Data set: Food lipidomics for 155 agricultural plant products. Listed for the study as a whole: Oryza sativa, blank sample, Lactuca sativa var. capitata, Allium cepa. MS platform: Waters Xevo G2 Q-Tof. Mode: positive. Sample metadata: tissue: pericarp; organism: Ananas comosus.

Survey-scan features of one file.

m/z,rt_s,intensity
147.932,3,5.7e2
170.127,5,6.2e2
171.150,5,9.3e2
197.004,6,6.2e2
147.928,6,5.5e2
149.934,6,5.4e2
147.932,7,7.1e2
149.930,8,1.1e3
144.987,9,5.3e2
196.999,9,9.6e2
171.147,9,7.4e2
146.981,9,7.0e2
187.117,9,3.7e2
125.066,10,3.6e2
129.102,10,3.7e2
190.956,11,6.3e2
188.958,11,1.0e3
155.973,12,7.1e2
170.129,12,4.5e2
197.007,12,4.0e2
147.933,13,6.1e2
845.235,15,1.2e3
497.242,15,8.2e2
271.077,15,5.9e2
133.086,17,4.9e2
132.100,17,4.6e2
169.134,17,4.1e2
672.293,20,1.3e3
656.327,20,9.8e2
101.060,20,6.8e2
852.386,20,6.7e2
170.124,20,5.7e2
155.107,20,4.7e2
237.074,20,1.5e3
413.125,20,1.5e3
415.141,20,6.5e2
131.049,20,6.1e2
217.159,20,5.4e2
433.145,20,3.7e2
643.276,21,1.5e3
645.284,21,8.3e2
844.284,21,7.8e2
171.150,21,7.5e2
321.095,21,6.4e2
1292.643,21,6.4e2
251.087,21,6.1e2
895.308,21,5.1e2
169.049,21,4.4e2
201.165,21,3.8e2
733.344,22,8.2e2
337.236,22,5.9e2
315.192,22,4.5e2
287.199,22,3.9e2
272.093,23,1.5e3
217.052,23,1.2e3
323.148,23,1.2e3
926.508,23,9.8e2
150.055,23,7.6e2
225.143,23,5.5e2
894.330,23,4.0e2
884.495,23,1.2e3
435.328,23,8.4e2
335.226,23,8.4e2
894.288,23,7.8e2
436.320,23,6.3e2
713.344,23,6.0e2
323.153,23,5.0e2
500.273,23,4.9e2
698.857,23,4.8e2
845.273,23,4.5e2
249.114,24,1.5e3
1232.628,24,7.8e2
800.484,24,6.2e2
226.180,24,1.2e3
147.044,24,9.3e2
886.254,24,6.6e2
471.328,24,6.0e2
1450.730,24,4.1e2
249.110,24,1.6e3
720.844,24,7.0e2
335.222,24,6.1e2
213.085,24,5.2e2
843.505,24,4.1e2
1232.603,25,1.1e3
1450.682,25,4.7e2
217.108,25,4.5e2
662.835,25,3.7e2
333.205,25,7.1e2
181.122,25,7.0e2
698.346,25,3.9e2
969.525,25,1.5e3
228.197,25,1.5e3
454.341,25,9.7e2
150.058,25,6.6e2
147.927,25,5.6e2
884.503,25,1.4e3
885.488,25,9.7e2
643.389,25,3.8e2
680.434,26,8.0e2
251.164,26,6.0e2
